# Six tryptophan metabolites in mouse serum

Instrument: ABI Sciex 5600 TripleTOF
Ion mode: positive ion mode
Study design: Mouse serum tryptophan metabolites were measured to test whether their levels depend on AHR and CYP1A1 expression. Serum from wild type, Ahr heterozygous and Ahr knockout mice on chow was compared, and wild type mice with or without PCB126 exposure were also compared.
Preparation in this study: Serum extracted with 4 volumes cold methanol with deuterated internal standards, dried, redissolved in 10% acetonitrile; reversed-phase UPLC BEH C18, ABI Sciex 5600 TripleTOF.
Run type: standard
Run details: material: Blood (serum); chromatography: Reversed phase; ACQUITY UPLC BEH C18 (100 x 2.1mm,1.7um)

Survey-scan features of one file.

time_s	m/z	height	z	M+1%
18	186.979	5.7e1	-	-
18	116.973	4.2e1	-	-
21	245.893	1.1e2	-	-
21	283.826	9.0e1	-	-
26	191.106	4.8e1	-	-
26	363.075	4.2e1	-	-
29	55.006	1.1e2	-	-
29	257.249	8.6e1	-	-
29	353.869	6.5e1	-	-
29	285.884	6.4e1	-	-
29	292.103	5.9e1	-	-
29	178.911	4.3e1	-	-
31	333.813	9.2e1	-	-
31	144.065	3.4e1	-	-
31	229.145	3.3e1	-	-
34	234.861	5.0e1	-	-
34	258.858	4.7e1	-	-
34	193.123	4.5e1	-	-
34	127.974	4.0e1	-	-
34	136.074	3.2e1	-	-
36	372.102	7.3e1	-	-
39	257.145	1.2e2	-	-
39	155.971	5.0e1	-	-
39	113.942	5.0e1	-	-
39	121.100	4.6e1	-	-
42	336.130	7.7e1	-	-
42	453.787	7.2e1	-	-
42	144.959	3.9e1	-	-
42	384.250	3.1e1	-	-
44	382.786	7.0e1	-	-
44	175.976	5.1e1	-	-
44	145.424	4.8e1	-	-
44	56.155	4.3e1	-	-
44	206.946	4.2e1	-	-
47	284.831	7.2e1	-	-
47	139.986	4.6e1	-	-
49	256.079	1.4e2	-	-
49	277.860	9.5e1	-	-
49	381.794	5.8e1	-	-
49	370.839	5.5e1	-	-
49	325.872	5.1e1	-	-
49	400.169	4.8e1	-	-
49	225.916	4.7e1	-	-
49	315.180	4.3e1	-	-
52	84.959	5.6e2	-	-
52	110.008	2.8e2	-	-
52	125.986	2.7e2	-	-
52	384.311	2.7e2	-	-
52	56.964	2.3e2	-	-
52	234.098	2.1e2	-	-
52	161.012	1.7e2	-	-
52	219.896	1.6e2	-	-
52	141.069	1.4e2	-	-
52	331.818	1.4e2	-	-
52	230.890	1.3e2	-	-
52	347.815	1.3e2	-	-
52	375.848	1.3e2	-	-
52	98.963	1.2e2	-	-
52	341.093	1.1e2	-	-
52	115.963	1.1e2	-	-
52	171.993	1.0e2	-	-
52	276.903	8.9e1	-	-
52	273.170	8.9e1	-	-
52	303.852	5.9e1	-	-
52	77.343	4.2e1	-	-
52	72.081	3.6e1	-	-
55	182.985	2.2e2	-	-
55	246.862	1.7e2	-	-
55	197.085	1.3e2	-	-
55	259.889	1.2e2	-	-
55	301.143	1.0e2	-	-
55	209.945	8.0e1	-	-
55	226.911	7.0e1	-	-
55	109.943	6.7e1	-	-
55	77.998	6.2e1	-	-
55	140.997	5.9e1	-	-
57	156.041	2.5e2	-	-
57	351.100	9.4e1	-	-
57	122.096	4.4e1	-	-
57	171.099	3.7e1	-	-
60	263.866	1.2e2	-	-
60	160.962	1.1e2	-	-
60	142.990	7.3e1	-	-
60	178.493	6.8e1	-	-
60	125.967	6.0e1	-	-
60	185.924	5.7e1	-	-
60	143.081	4.8e1	-	-
60	274.091	3.8e1	-	-
62	184.986	9.5e1	-	-
62	286.920	8.9e1	-	-
62	336.133	6.5e1	-	-
62	279.863	6.2e1	-	-
62	80.049	5.9e1	-	-
62	376.856	4.9e1	-	-
62	123.965	4.6e1	-	-
62	110.060	4.1e1	-	-
62	135.944	3.7e1	-	-
62	204.101	2.6e1	-	-
65	309.202	1.2e2	-	-
65	140.992	6.9e1	-	-
65	245.895	6.8e1	-	-
65	408.786	6.4e1	-	-
65	178.122	5.6e1	-	-
65	361.235	5.5e1	-	-
65	371.313	5.0e1	-	-
65	241.253	4.8e1	-	-
65	300.895	4.0e1	-	-
65	120.970	3.2e1	-	-
67	365.105	2.0e2	-	-
67	68.993	1.9e2	-	-
67	138.970	4.5e1	-	-
67	285.883	4.0e1	-	-
67	134.082	3.8e1	-	-
67	90.902	2.8e1	-	-
70	122.963	3.8e2	-	-
70	55.008	1.9e2	-	-
70	148.932	8.3e1	-	-
70	193.123	7.5e1	-	-
70	81.937	7.0e1	-	-
73	82.996	1.5e2	-	-
73	60.044	1.3e2	-	-
78	62.990	7.9e2	-	-
78	305.935	7.4e2	-	-
78	246.931	6.8e2	-	-
78	240.988	6.5e2	-	-
78	145.986	6.2e2	-	-
78	167.953	6.1e2	-	-
78	150.950	4.9e2	-	-
78	133.948	4.2e2	-	-
78	401.922	3.3e2	-	-
78	351.940	3.1e2	-	-
78	129.012	2.2e2	-	-
78	340.872	2.1e2	-	-
78	193.953	2.0e2	-	-
78	230.960	1.7e2	-	-
78	312.876	1.6e2	-	-
78	137.476	1.5e2	-	-
78	143.990	1.4e2	-	-
78	281.899	1.4e2	-	-
78	213.963	1.2e2	-	-
78	243.973	1.1e2	-	-
78	106.481	1.1e2	-	-
78	265.932	1.1e2	-	-
78	170.913	1.1e2	-	-
78	244.936	9.9e1	-	-
78	319.003	8.1e1	-	-
78	135.957	7.4e1	-	-
80	245.967	1.2e3	-	-
80	101.003	1.1e3	-	-
80	81.613	8.4e2	-	-
80	373.888	8.1e2	-	-
80	223.944	6.9e2	-	-
80	145.489	6.8e2	-	-
80	260.955	5.7e2	-	-
80	78.778	5.4e2	-	-
80	248.928	5.2e2	-	-
80	225.010	4.9e2	-	-
80	137.002	4.7e2	-	-
80	97.994	4.4e2	-	-
80	106.809	3.4e2	-	-
80	308.923	3.3e2	-	-
80	98.469	3.2e2	-	-
80	247.963	2.9e2	-	-
80	106.979	2.4e2	-	-
80	114.985	1.5e2	-	-
80	219.952	1.4e2	-	-
80	64.986	1.1e2	-	-
80	146.996	1.1e2	-	-
80	58.987	1.1e2	-	-
80	116.908	1.0e2	-	-
83	61.010	8.3e2	-	-
83	146.986	6.6e2	-	-
83	149.942	6.3e2	-	-
83	62.018	3.2e2	-	-
83	384.250	2.9e2	-	-
83	363.860	2.8e2	-	-
83	134.919	2.6e2	-	-
83	254.967	2.3e2	-	-
83	90.483	2.1e2	-	-
86	180.944	2.2e2	-	-
86	197.946	1.9e2	-	-
86	203.451	1.1e2	-	-
86	212.935	8.6e1	-	-
88	134.955	5.7e2	-	-
88	162.974	2.8e2	-	-
88	273.927	2.2e2	-	-
88	179.947	1.9e2	-	-
88	295.874	1.8e2	-	-
88	295.908	1.2e2	-	-
88	102.998	1.2e2	-	-
88	176.950	1.1e2	-	-
88	353.833	8.2e1	-	-
88	227.006	6.9e1	-	-
88	132.960	6.8e1	-	-
88	182.942	5.4e1	-	-
88	63.006	5.1e1	-	-
91	135.945	5.1e1	-	-
93	95.016	7.2e1	-	-
96	176.984	2.6e2	-	-
96	142.961	2.1e2	-	-
96	372.102	1.2e2	-	-
96	219.173	1.0e2	-	-
96	226.951	9.7e1	-	-
96	157.966	9.1e1	-	-
96	196.915	7.8e1	-	-
96	336.125	7.5e1	-	-
96	414.270	7.5e1	-	-
96	271.264	7.3e1	-	-
96	55.011	6.5e1	-	-
96	146.937	6.3e1	-	-
96	241.252	3.6e1	-	-
99	156.042	1.7e2	-	-
99	258.886	1.6e2	-	-
99	182.986	1.5e2	-	-
99	341.095	9.1e1	-	-
99	301.142	6.9e1	-	-
99	95.973	6.2e1	-	-
99	297.084	5.8e1	-	-
99	135.926	5.7e1	-	-
99	186.981	4.6e1	-	-
99	215.126	2.8e1	-	-
101	217.106	8.4e1	-	-
101	257.250	6.4e1	-	-
101	398.757	5.2e1	-	-
101	158.153	4.8e1	-	-
101	155.969	4.4e1	-	-
101	172.957	4.3e1	-	-
101	217.860	3.9e1	-	-
104	129.052	6.2e2	-	-
104	194.117	3.0e2	-	-
104	131.929	3.0e2	-	-
104	191.939	1.2e2	-	-
104	277.861	8.7e1	-	-
104	363.077	7.0e1	-	-
104	125.984	3.1e1	-	-
104	72.081	3.0e1	-	-
106	122.963	2.1e2	-	-
106	81.937	4.9e1	-	-
106	69.015	4.5e1	-	-
109	284.835	1.3e2	-	-
109	171.992	9.5e1	-	-
109	108.081	8.4e1	-	-
109	223.908	7.5e1	-	-
109	68.993	7.4e1	-	-
109	239.091	6.8e1	-	-
109	160.966	6.8e1	-	-
109	82.997	6.6e1	-	-
109	138.969	5.9e1	-	-
109	219.899	5.4e1	-	-
109	91.054	4.7e1	-	-
109	131.117	4.2e1	-	-
109	111.968	4.0e1	-	-
109	134.081	3.9e1	-	-
109	132.904	2.9e1	-	-
111	113.963	3.8e2	-	-
111	163.075	1.8e2	-	-
111	303.886	1.7e2	-	-
111	139.963	1.7e2	-	-
111	296.859	1.5e2	-	-
111	286.921	1.4e2	-	-
111	77.343	1.3e2	-	-
111	173.079	1.3e2	-	-
111	185.927	9.1e1	-	-
111	235.168	8.9e1	-	-
111	351.101	8.6e1	-	-
111	140.963	7.7e1	-	-
111	148.933	7.2e1	-	-
111	107.950	3.9e1	-	-
114	89.939	2.7e2	-	-
114	73.944	9.7e1	-	-
114	387.849	8.3e1	-	-
114	126.965	8.3e1	-	-
114	259.893	7.3e1	-	-
114	223.987	6.3e1	-	-
114	312.837	6.0e1	-	-
114	221.152	5.9e1	-	-
114	115.964	4.6e1	-	-
114	56.964	4.0e1	-	-
114	126.053	3.8e1	-	-
117	275.890	1.9e2	-	-
117	293.854	1.7e2	-	-
117	313.847	1.2e2	-	-
117	131.967	1.2e2	-	-
117	257.147	1.1e2	-	-
117	144.958	9.9e1	-	-
117	386.150	8.7e1	-	-
117	145.049	7.0e1	-	-
117	125.987	5.3e1	-	-
119	143.958	2.7e2	-	-
119	393.296	1.3e2	-	-
119	145.954	1.2e2	-	-
119	445.120	1.1e2	-	-
119	99.969	1.1e2	-	-
119	234.945	8.0e1	-	-
119	292.104	6.6e1	-	-
119	126.968	6.1e1	-	-
119	313.906	5.3e1	-	-
119	87.943	4.2e1	-	-
119	105.032	3.6e1	-	-
122	208.944	3.5e2	-	-
122	280.098	6.9e1	-	-
124	294.861	1.3e2	-	-
124	186.978	8.0e1	-	-
124	262.856	7.3e1	-	-
124	144.065	3.3e1	-	-
127	234.100	4.8e1	-	-
127	315.846	4.8e1	-	-
127	310.205	4.1e1	-	-
127	283.828	3.6e1	-	-
127	161.010	2.6e1	-	-
127	370.840	2.3e1	-	-
127	74.060	2.2e1	-	-
130	55.009	1.6e2	-	-
130	155.002	1.1e2	-	-
130	136.062	5.3e1	-	-
130	363.075	5.1e1	-	-
130	145.133	4.1e1	-	-
130	276.896	3.4e1	-	-
130	186.983	3.3e1	-	-
130	125.968	2.5e1	-	-
132	332.094	8.6e1	-	-
132	279.861	6.8e1	-	-
132	178.122	4.4e1	-	-
132	311.879	4.3e1	-	-
132	129.935	3.0e1	-	-
132	129.971	2.8e1	-	-
135	69.010	4.3e1	-	-
135	153.055	2.7e1	-	-
137	303.882	1.3e2	-	-
137	184.986	1.2e2	-	-
137	331.814	1.1e2	-	-
137	245.078	8.6e1	-	-
137	253.836	8.4e1	-	-
137	332.281	8.4e1	-	-
137	127.038	8.0e1	-	-
137	223.907	7.7e1	-	-
137	373.099	6.8e1	-	-
137	412.766	6.5e1	-	-
137	386.156	6.2e1	-	-
137	181.095	6.2e1	-	-
137	246.862	5.3e1	-	-
137	284.835	4.2e1	-	-
137	87.044	3.0e1	-	-
140	110.008	8.9e1	-	-
140	213.110	5.7e1	-	-
140	183.073	5.4e1	-	-
140	166.956	3.3e1	-	-
140	137.059	2.5e1	-	-
143	274.093	5.9e1	-	-
143	348.885	5.1e1	-	-
143	112.006	2.9e1	-	-
145	140.993	7.5e1	-	-
145	241.253	4.7e1	-	-
145	310.850	4.5e1	-	-
145	356.282	4.3e1	-	-
145	195.102	4.3e1	-	-
145	86.060	3.8e1	-	-
150	257.248	8.2e1	-	-
150	245.895	7.5e1	-	-
150	273.893	6.8e1	-	-
150	253.181	5.0e1	-	-
150	263.864	4.8e1	-	-
150	163.941	4.1e1	-	-
150	136.075	3.1e1	-	-
153	195.912	3.5e2	-	-
153	249.184	1.4e2	-	-
153	193.920	1.4e2	-	-
153	262.858	1.1e2	-	-
153	353.870	9.9e1	-	-
153	118.942	8.9e1	-	-
153	285.880	8.6e1	-	-
153	302.847	8.0e1	-	-
153	159.114	7.8e1	-	-
153	273.168	5.0e1	-	-
153	177.089	4.7e1	-	-
153	62.866	4.7e1	-	-
153	343.836	4.6e1	-	-
153	94.965	4.3e1	-	-
156	285.278	1.2e2	-	-
156	139.112	1.0e2	-	-
156	205.087	8.1e1	-	-
156	143.080	7.1e1	-	-
156	87.924	6.3e1	-	-
156	101.964	6.2e1	-	-
156	99.044	6.1e1	-	-
156	153.059	6.1e1	-	-
156	213.923	5.8e1	-	-
156	134.941	5.2e1	-	-
156	281.051	5.0e1	-	-
156	263.903	4.8e1	-	-
156	113.940	3.7e1	-	-
158	363.075	6.3e1	-	-
158	193.122	5.9e1	-	-
158	52.005	5.8e1	-	-
158	127.974	4.2e1	-	-
161	176.930	2.9e2	-	-
161	371.102	1.1e2	-	-
161	226.912	7.3e1	-	-
161	135.944	5.8e1	-	-
161	219.175	5.5e1	-	-
